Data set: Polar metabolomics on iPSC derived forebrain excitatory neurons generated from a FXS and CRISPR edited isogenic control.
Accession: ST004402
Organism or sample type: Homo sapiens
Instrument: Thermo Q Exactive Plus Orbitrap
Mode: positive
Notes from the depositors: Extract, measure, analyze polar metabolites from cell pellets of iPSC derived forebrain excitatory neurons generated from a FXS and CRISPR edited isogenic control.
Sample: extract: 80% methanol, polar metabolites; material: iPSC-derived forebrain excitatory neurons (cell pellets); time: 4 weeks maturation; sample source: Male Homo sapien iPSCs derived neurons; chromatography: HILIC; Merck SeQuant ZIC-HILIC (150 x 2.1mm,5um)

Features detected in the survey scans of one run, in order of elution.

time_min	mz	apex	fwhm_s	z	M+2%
10.52	159.100	3.0e4	10	-	-
10.52	185.128	2.7e4	50	-	-
10.52	241.180	2.5e4	6	-	-
10.52	257.149	2.3e4	15	-	-
10.52	180.138	2.3e4	13	-	-
10.52	184.133	2.2e4	13	-	-
10.52	150.103	2.0e4	13	-	-
10.54	619.821	4.5e4	15	-	-
10.54	105.074	3.3e4	28	-	-
10.54	550.821	2.5e4	16	-	-
10.54	173.165	2.3e4	15	-	-
10.54	157.074	2.2e4	19	-	-
10.57	708.510	4.4e4	22	-	-
10.57	291.082	4.2e4	10	-	-
10.57	442.147	3.9e4	12	-	-
10.57	168.102	3.0e4	66	-	-
10.57	203.107	2.3e4	6	-	-
10.57	326.280	2.1e4	13	-	-
10.57	293.907	2.1e4	9	-	-
10.59	243.143	4.5e4	15	-	-
10.59	74.100	4.2e4	18	-	-
10.59	478.821	2.0e4	15	-	-
10.59	360.883	2.0e4	26	-	-
10.62	474.825	5.2e4	38	-	-
10.62	418.842	3.1e4	19	-	-
10.62	124.938	2.9e4	37	-	-
10.62	313.064	2.5e4	9	-	-
10.64	336.140	3.5e4	13	-	-
10.64	316.907	1.8e4	13	-	-
10.66	70.066	2.1e5	18	-	-
10.66	380.858	1.3e5	51	-	-
10.66	140.070	9.2e4	7	-	-
10.66	436.866	9.0e4	57	-	-
10.66	379.915	8.7e4	57	-	-
10.66	118.091	7.5e4	76	-	-
10.66	237.955	2.9e4	42	-	-
10.66	165.068	2.7e4	9	-	-
10.66	236.995	2.6e4	34	-	-
10.66	472.817	2.1e4	13	-	-
10.66	399.889	2.1e4	10	-	-
10.66	500.817	2.1e4	18	-	-
10.66	592.776	2.1e4	9	-	-
10.66	482.806	1.9e4	12	-	-
10.69	242.642	1.5e5	16	-	-
10.69	134.118	1.2e5	25	-	-
10.69	452.844	8.1e4	29	-	-
10.69	259.957	4.7e4	133	-	-
10.69	354.035	3.9e4	42	-	-
10.69	250.093	3.3e4	29	-	-
10.69	202.108	3.2e4	109	-	-
10.69	252.159	2.7e4	18	-	-
10.69	163.087	2.6e4	15	-	-
10.69	170.129	2.3e4	34	-	-
10.69	278.880	2.2e4	10	-	-
10.71	123.056	4.1e5	12	-	-
10.71	382.865	6.7e4	31	-	-
10.71	240.925	4.3e4	69	-	-
10.71	135.077	3.2e4	243	-	-
10.71	119.093	2.6e4	26	-	-
10.74	114.092	4.1e5	10	-	-
10.74	458.848	7.2e4	42	-	-
10.74	710.363	3.6e4	19	-	-
10.76	709.933	8.3e4	13	-	-
10.76	710.076	6.9e4	16	-	-
10.76	828.423	4.8e4	13	-	-
10.76	710.220	4.7e4	22	-	-
10.76	278.987	4.2e4	16	-	-
10.76	104.111	3.5e4	7	-	-
10.76	137.107	2.2e4	18	-	-
10.79	324.092	2.6e5	12	1	-
10.79	262.907	2.1e5	50	-	-
10.79	203.150	5.1e4	16	-	-
10.79	402.839	4.7e4	38	-	-
10.79	340.081	4.6e4	9	-	-
10.79	376.848	3.1e4	34	-	-
10.79	300.969	3.0e4	12	-	-
10.79	199.108	2.3e4	20	-	-
10.81	140.071	8.0e4	31	-	-
10.81	354.866	6.9e4	56	-	-
10.81	293.945	3.8e4	168	-	-
10.81	223.119	2.5e4	15	-	-
10.81	373.321	2.3e4	26	-	-
10.81	83.050	2.1e4	7	-	-
10.84	95.061	3.7e5	39	-	-
10.84	96.081	2.3e5	92	-	-
10.84	257.006	6.5e4	15	-	-
10.84	395.893	4.4e4	60	-	-
10.84	827.920	3.6e4	15	-	-
10.84	322.873	3.5e4	31	-	-
10.84	118.069	2.4e4	19	-	-
10.84	187.108	2.4e4	28	-	-
10.84	200.201	2.0e4	10	-	-
10.84	212.164	1.9e4	6	-	-
10.84	180.138	1.9e4	22	-	-
10.86	300.983	7.6e4	67	-	-
10.86	709.791	6.1e4	16	-	-
10.86	365.105	3.1e4	111	-	-
10.86	173.129	3.0e4	50	-	-
10.86	82.066	2.9e4	16	-	-
10.86	275.175	2.8e4	25	-	-
